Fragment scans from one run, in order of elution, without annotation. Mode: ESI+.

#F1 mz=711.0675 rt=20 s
strong (>30%): 340.0274 338.0307 336.0336
medium (5-30%): 499.0267 497.0298 446.0267 444.0305 442.0328 391.0296 285.0294 283.0328 179.0292 177.0326
weak (<5%): 658.0261 605.0270 552.0268 551.0301 550.0305 495.0315 393.0263 389.0330 287.0262 181.0258

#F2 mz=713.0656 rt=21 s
strong (>30%): 446.0540 340.0479 338.0508
medium (5-30%): 713.0657 552.0605 501.0537 499.0567 497.0592 448.0506 444.0565 393.0504 391.0533 342.0445 336.0537 287.0438 285.0469 283.0497 179.0403 177.0432
weak (<5%): 660.0620 607.0601 554.0577 553.0591 551.0616 442.0589 395.0467 389.0560 181.0372

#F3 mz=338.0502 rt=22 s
strong (>30%): 162.1119
medium (5-30%): 203.0539 202.9683
weak (<5%): 198.0948 163.9116 156.8749 114.8932

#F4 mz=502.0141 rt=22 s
strong (>30%): 285.9754 284.9728 260.9272 202.9686
medium (5-30%): 368.1585 367.9941 342.9326 292.8769 270.0084 268.8252 244.9489 207.9964 203.9733 186.9956 162.1115 136.9409 112.8961
weak (<5%): 419.8618 368.0088 300.9428 276.9011 272.8216 270.8309 269.0257 188.0027 184.0968 138.9390 114.8909

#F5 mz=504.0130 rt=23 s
strong (>30%): 285.9747 260.9268 202.9696
medium (5-30%): 502.2654 501.8954 368.0122 367.9916 367.9379 342.9189 340.0155 316.9149 284.9688 276.9022 270.0163 268.8279 244.9524 242.0792 241.9928 208.0162 203.9727 203.0525 186.9933 184.0940 165.9606 162.1105 138.9402 136.9384 116.8903

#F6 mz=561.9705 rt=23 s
strong (>30%): 285.9780 260.9279
medium (5-30%): 501.8670 464.9485 443.9247 368.0076 342.9300 308.8540 300.9482 292.8696 284.9677 276.9042 270.8301 268.8423 268.8285 234.9197 218.9397 208.0135 203.9738 202.9689 186.9961 165.9680 136.9394
weak (<5%): 367.9779 340.0154 327.8888 202.9881 112.8955

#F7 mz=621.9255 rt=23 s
strong (>30%): 300.9448 294.8718 292.8750 285.9747 284.9749 276.9024 260.9280 234.9155 218.9427 202.9688 136.9399
medium (5-30%): 578.8951 562.9236 562.2552 539.8882 523.9203 456.8766 367.9759 342.9328 321.9135 316.9153 310.8494 301.9542 278.8990 277.9044 203.9707 165.9654 112.8953

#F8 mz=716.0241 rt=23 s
strong (>30%): 622.2105 318.9174 316.9169 300.9464 294.8741 292.8745 285.9750 276.9014 260.9273 234.9180 218.9432 136.9403
medium (5-30%): 621.8965 621.4045 561.8494 480.9282 474.8579 457.8805 456.8908 367.9970 332.8917 295.8753 293.8728 284.9704 277.9046 268.8309 241.9980 202.9682

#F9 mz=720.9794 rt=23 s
strong (>30%): 622.8844 556.8548 540.8763 458.8783 316.9214 300.9452 294.8723 292.8749 278.8983 260.9279 234.9165 218.9415
medium (5-30%): 638.8533 621.8854 564.9318 562.9276 512.8793 480.9209 474.8577 464.9548 456.8812 440.9058 332.8947 318.9179 285.9741 284.9720 276.9005 136.9402

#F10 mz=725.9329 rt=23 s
strong (>30%): 720.8616 556.8576 540.8835 458.8802 316.9184 300.9470 294.8742 292.8749 278.8988 260.9266 234.9152 218.9413
medium (5-30%): 720.7028 620.8763 578.9012 480.9215 474.8505 472.8532 464.9538 442.9016 414.8962 332.8938 318.9209 302.9464 296.8714 284.9719 276.9002 136.9410

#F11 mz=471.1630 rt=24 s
strong (>30%): 471.1621 284.9722 202.9681
medium (5-30%): 448.9800 366.9766 292.8788 268.9995 186.9956
weak (<5%): 469.6531 449.2463 449.0226 448.8096 372.9769 316.9200 308.8639 276.9063 268.8297 236.9180 218.9442 209.0175 208.0084 207.0145 192.0392 136.9393

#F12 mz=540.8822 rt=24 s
strong (>30%): 480.9271 471.1627 316.9204 300.9460 218.9425
medium (5-30%): 540.8797 448.9770 398.9211 382.9499 294.8726 284.9705 278.8993 234.9183 202.9711 136.9391 114.8937
weak (<5%): 458.8959 458.8743 454.8859 444.9221 442.8941 376.9330 360.9046 315.9227 292.8746 276.9037 138.9375 112.8976

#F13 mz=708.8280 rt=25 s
strong (>30%): 708.8259 610.8510 570.8311 512.8727 480.9277 472.8568 414.8972 332.8942 316.9204 292.8748 234.9173 218.9427
medium (5-30%): 668.8073 578.9047 541.2697 528.8491 496.9007 488.8290 471.1628 430.8729 398.9257 390.8517 382.9469 308.8489 300.9458 284.9706 136.9397
weak (<5%): 540.8904

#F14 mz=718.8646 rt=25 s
strong (>30%): 708.8254 610.8522 512.8725 414.8963 332.8946 316.9210 292.8771 234.9158 218.9424
medium (5-30%): 718.8655 708.8794 668.8080 594.8735 578.9051 570.8322 541.2626 538.8860 528.8461 496.8975 488.8234 480.9263 472.8545 471.1565 430.8666 398.9255 300.9480 276.9023 136.9400

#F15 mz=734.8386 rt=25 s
strong (>30%): 734.8348 708.8313 610.8502 570.8312 554.8572 512.8745 480.9276 472.8550 456.8816 414.8970 332.8939 316.9210 292.8751 234.9165 218.9433
medium (5-30%): 718.8649 668.8007 636.8680 620.8901 594.8748 578.9023 538.8862 496.8994 471.1653 398.9261 300.9465 276.9009 136.9411

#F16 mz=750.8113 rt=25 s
strong (>30%): 750.8099 734.8372 610.8495 570.8358 554.8602 512.8768 480.9268 472.8582 414.8965 332.8928 316.9200 292.8765 234.9168
medium (5-30%): 718.8705 708.8290 652.8355 636.8618 594.8735 578.9011 538.8824 496.8975 488.8270 456.8828 398.9250 300.9474 276.9025 218.9423 136.9408

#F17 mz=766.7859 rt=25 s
strong (>30%): 766.7881 750.8113 610.8517 570.8334 554.8588 472.8532 332.8937 316.9205 292.8750
medium (5-30%): 734.8411 708.8300 668.8082 652.8366 636.8604 594.8811 586.8070 578.8989 512.8746 496.8986 488.8271 480.9272 456.8806 414.8959 398.9247 308.8486 300.9461 234.9164 218.9413

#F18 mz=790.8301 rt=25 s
strong (>30%): 790.8311 692.8545 610.8511 594.8765 570.8327 512.8748 496.9000 414.8969 332.8946 316.9201 292.8753 234.9172
medium (5-30%): 766.7896 750.8108 734.8375 708.8247 668.8108 626.8206 586.8049 554.8584 488.8286 480.9267 472.8534 398.9228 308.8471 300.9456 218.9433 136.9395

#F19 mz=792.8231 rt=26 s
strong (>30%): 792.8302 790.8268 610.8506 594.8765 512.8730 496.8987 414.8955 332.8936 316.9195 234.9168
medium (5-30%): 766.7852 708.8281 694.8544 692.8507 612.8484 596.8752 570.8336 554.8552 514.8693 498.8978 472.8557 416.8959 398.9212 334.8920 318.9186 300.9452 292.8760 218.9423

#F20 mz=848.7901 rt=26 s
strong (>30%): 848.7927 792.8258 790.8286 612.8530 610.8496 596.8779 594.8775 570.8342 514.8701 512.8751 496.8993 414.8954 332.8950 318.9189 316.9210 292.8770 234.9152
medium (5-30%): 750.8098 694.8528 692.8571 652.8352 578.9074 554.8528 498.8993 472.8563 334.8932 300.9462 218.9428

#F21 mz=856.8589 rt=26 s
strong (>30%): 856.8599 848.7929 792.8329 790.8292 758.8836 750.8126 676.8801 610.8523 594.8765 578.9042 570.8331 512.8736 496.9010 480.9275 414.8976 398.9234 332.8955 316.9202 292.8751 234.9164
medium (5-30%): 692.8544 660.9089 612.8428 562.9271 554.8572 472.8568 300.9453 218.9417

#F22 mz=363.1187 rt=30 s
strong (>30%): 363.1216 136.9381
medium (5-30%): 346.0233 346.0108 302.0244 280.9576 185.0962 137.1045 137.0679 121.0799
weak (<5%): 182.9605 180.9687 112.8974

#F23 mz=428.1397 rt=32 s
strong (>30%): 415.2111 387.1787
medium (5-30%): 428.1369 404.2048 267.1224 135.0800 119.0858
weak (<5%): 415.2878 415.1249 413.8936 404.2418 369.1712 316.9160 281.1045 218.9440 147.0664 133.0630 117.0688 115.0549

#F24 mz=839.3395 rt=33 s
strong (>30%): 453.1663 425.1357
medium (5-30%): 839.3400
weak (<5%): 473.2637 460.2684 415.2100

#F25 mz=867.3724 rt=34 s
strong (>30%): 867.3686 453.1658
medium (5-30%): 455.0579 454.8808 454.7216 454.5558 454.4107 454.3794 454.2443 454.0580
weak (<5%): 839.3406 454.2888 454.0803 451.7229 425.1365

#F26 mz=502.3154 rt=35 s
strong (>30%): 502.3161 437.1931 88.1133
medium (5-30%): 500.3787 483.3527
weak (<5%): 500.7193 485.3693 475.2823 415.2134 409.1579 233.1738 175.1325 119.0852 88.0761

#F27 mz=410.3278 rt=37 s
strong (>30%): 357.2780 286.1430 201.0538
medium (5-30%): 410.3276 171.0430 143.0493 135.0436
weak (<5%): 375.2865 339.2672 275.1991 247.1705 215.1783 187.1487 175.1476 173.0592 159.0440 151.0987 135.1171 121.0994 115.0535

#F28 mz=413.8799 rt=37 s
strong (>30%): 357.2778 286.1437 201.0548
medium (5-30%): 410.3247 410.1663 247.1655 171.0441
weak (<5%): 375.2875 339.2740 339.2617 321.2607 243.2097 217.1971 215.1788 201.1632 195.1340 189.1670 175.1508 173.0562 161.1334 159.0434 151.1012 149.1321 147.1176 143.0487 135.1147 135.0465 133.1004

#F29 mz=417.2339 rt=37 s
strong (>30%): 120.0886 119.0852
medium (5-30%): 357.2786 286.1436 201.0543 136.0832 135.0798 121.0923
weak (<5%): 410.3234 410.2922 410.1620 398.2062 375.2824 296.1197 282.1432 281.1364 248.0998 172.1148 147.0626 137.0860 134.0694 133.0641 120.0095 118.0724 117.0687 116.0586 115.0539 91.0579

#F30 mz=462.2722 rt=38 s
strong (>30%): 417.2168 416.2146
medium (5-30%): 462.2762 357.2741 286.1448 136.0826 135.0793 121.0917 120.0885 119.0847
weak (<5%): 417.2556 410.3268 339.2687 296.1199 283.1444 282.1393 271.2024 201.0518 171.0435 147.0632 137.0855 133.0606

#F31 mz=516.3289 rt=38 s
strong (>30%): 516.3337 462.2734 417.2145 416.2150 102.1277
medium (5-30%): 504.3213 357.2760 286.1435
weak (<5%): 504.3738 462.3169 445.2925 437.9976 420.0060 417.2765 415.2111 410.3257 410.3136 410.1693 398.2063 357.2903 297.1212 296.1180 283.1505 282.1463 281.1373 136.0818 135.0815 60.0825

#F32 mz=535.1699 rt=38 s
strong (>30%): 516.3326 453.1655 416.2152
medium (5-30%): 535.1674 504.3220 462.2747 417.2154
weak (<5%): 504.3627 504.2809 499.3766 461.9887 445.2923 437.1918 410.3230 398.2098 357.2766 286.1438

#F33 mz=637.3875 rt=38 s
strong (>30%): 637.3912 453.1663
medium (5-30%): 535.1652 516.3300 504.3237 462.2744 417.2184 416.2149
weak (<5%): 535.3287 437.1935 417.2555 357.2800 286.1438 282.1389 281.1400 201.0595

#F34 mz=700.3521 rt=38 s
strong (>30%): 637.3904 453.1660 286.1431
medium (5-30%): 516.3333 462.2726 417.2156 416.2135
weak (<5%): 700.3488 535.2713 535.1663 504.3234 454.1682 445.2975 437.1896 417.2608 415.2152 357.2787 223.1164 201.0529

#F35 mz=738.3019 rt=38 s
strong (>30%): 637.3922 453.1667 286.1434
medium (5-30%): 417.2159 416.2134
weak (<5%): 738.2936 700.3436 535.1586 516.3292 504.3176 462.2733 454.1735 437.1993 415.2077 357.2794 285.2422 201.0547

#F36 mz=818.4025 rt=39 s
strong (>30%): 453.1659 286.1433
medium (5-30%): 637.3899 432.2363 415.2101 387.1802 119.0851
weak (<5%): 818.4104 738.3013 700.3495 535.1639 516.3334 462.2767 454.1674 451.7399 417.2181 416.2128 404.2135 404.1982 281.1373 201.0533 135.0788

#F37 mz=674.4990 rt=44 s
strong (>30%): 674.5032 473.2639
medium (5-30%): 657.4785 460.2682 415.2098 175.1313
weak (<5%): 291.2154 233.1742 59.0507

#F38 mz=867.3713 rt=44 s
strong (>30%): 867.3693 453.1660
medium (5-30%): 454.5567
weak (<5%): 674.5037 455.0575 454.8810 454.7219 454.4105 454.3809 454.2448 454.0576 451.7224

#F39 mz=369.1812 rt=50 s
strong (>30%): 369.1808 313.1207
medium (5-30%): 257.0575 175.0147 133.0622 83.0482 55.0568
weak (<5%): 352.2712 352.2434 327.1827 312.1319 227.0402 173.0949 147.1350 147.1143 147.0799 134.0907 129.0690 128.0637 57.0806 57.0716

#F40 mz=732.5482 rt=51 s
strong (>30%): 732.5450 474.2742 453.1667
medium (5-30%): 715.5200 429.2270 415.2106 175.1328
weak (<5%): 730.1779 474.3625 457.2652 457.2187 439.2481 438.2012 437.1917 407.3055 397.1977 349.2550 318.2380 295.1516 291.2187 281.1381 263.1302 261.1105 233.1732 135.0801 119.0847 117.0908 59.0514

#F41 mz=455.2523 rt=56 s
strong (>30%): 415.2115
medium (5-30%): 432.2390 281.1382 135.0804 133.0656 119.0855
weak (<5%): 455.2529 430.2568 413.8902 407.1871 397.1942 387.1936 295.1142 251.1276 59.0628

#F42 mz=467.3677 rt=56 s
strong (>30%): 455.1699 415.2108
medium (5-30%): 455.2531 432.2369 281.1379
weak (<5%): 449.3607 430.2757 430.2563 407.1849 397.2014 387.1939 295.1222 263.1279 135.0798 133.0641

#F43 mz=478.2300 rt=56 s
strong (>30%): 473.2640 415.2118
medium (5-30%): 478.2367 467.1815 461.2211 455.1659 433.1767 281.1368 119.0855
weak (<5%): 473.3471 473.3163 473.1387 467.3710 467.3364 455.2562 450.1577 449.3586 432.2442 431.3508 430.2549 407.1773 397.1958 387.1897 353.1945 331.1277 281.1530 165.0309 135.0800

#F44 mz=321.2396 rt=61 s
strong (>30%): 321.2385 272.2584 230.2478 149.0235
medium (5-30%): 299.2610 254.2453 205.0869 187.1065 187.0003
weak (<5%): 313.2076 299.2382 299.2114 299.0746 251.1931 209.1879 179.1436 169.1229 133.0638

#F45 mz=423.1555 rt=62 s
strong (>30%): 423.1555 321.2375 272.2552 230.2468
medium (5-30%): 397.2001 380.3110 313.1189 299.2570 263.1258 245.2197 187.0033 163.0744 149.0262 145.0983 135.0763 133.0677 119.0867
weak (<5%): 313.1451 209.0777 207.1212 196.1250 151.1121

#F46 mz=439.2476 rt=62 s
strong (>30%): 423.1525 321.2397 272.2576 230.2445 119.0851
medium (5-30%): 423.3135 406.1566 397.2120 397.1937 373.2362 343.2401 303.2642 299.2565 263.1259 255.2446 187.0029 163.0725 149.0262 133.0627 117.0689
weak (<5%): 272.2836 234.2191 230.2616 191.1797 171.1119 135.1345

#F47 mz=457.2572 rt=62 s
strong (>30%): 423.1602 397.1969 321.2421 272.2570 230.2484 59.0616
medium (5-30%): 457.2533 439.2665 439.1908 423.3356 321.2653 302.0684 263.1205 253.2530 163.0727 161.1310 119.0878
weak (<5%): 422.3297 368.3024 346.0278 343.1237 302.1334 299.2655 157.1420 156.1357 149.0339 133.0634 88.1143

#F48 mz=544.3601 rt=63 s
strong (>30%): 518.3224 184.0728
medium (5-30%): 544.3573 272.2563
weak (<5%): 516.6637 501.2843 501.2155 500.3101 484.3834 467.3727 467.3520 457.2556 457.1735 449.3604 439.1963 439.1511 431.3501 423.1802 423.1556 421.3514 415.2115 413.3403 397.2018 355.2238 321.2380 251.1305 230.2503 88.1128

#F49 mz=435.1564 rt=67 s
strong (>30%): 435.1554 149.0230
medium (5-30%): 427.2341 279.1599 279.0935 219.0578 209.0800 205.0850 191.0713 167.0341
weak (<5%): 427.2612 358.2286 358.2090 358.1939 341.1801 341.0942 313.1501 292.9798 278.2770 237.0621 229.0479 223.0946 219.0759 195.0190 192.0697 177.0070 173.0495 119.0860

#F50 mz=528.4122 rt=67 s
strong (>30%): 468.3081 397.2008 184.0730
medium (5-30%): 528.4094 450.2958 442.2555 435.1581 263.1258
weak (<5%): 511.4648 511.3937 511.3751 493.3852 475.3762 468.3944 457.3692 451.3512 433.3650 433.3257 395.9383 371.2330 341.0901 285.2417 283.1762 279.1608 258.1135 207.1027 133.0848

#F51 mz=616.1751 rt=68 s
strong (>30%): 616.1756 528.4068 468.3070
medium (5-30%): 557.1654 511.3892 450.2974 442.2562 435.1555 397.1996 263.1270 184.0731
weak (<5%): 599.4455 599.4330 528.3347 528.3077 528.2757 498.1487 493.3833 468.3864 459.2759 371.2287 349.3097 341.0964 327.2043 317.1151 279.0969 177.1114 133.0851

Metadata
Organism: Homo sapiens
This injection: material: plasma
Project: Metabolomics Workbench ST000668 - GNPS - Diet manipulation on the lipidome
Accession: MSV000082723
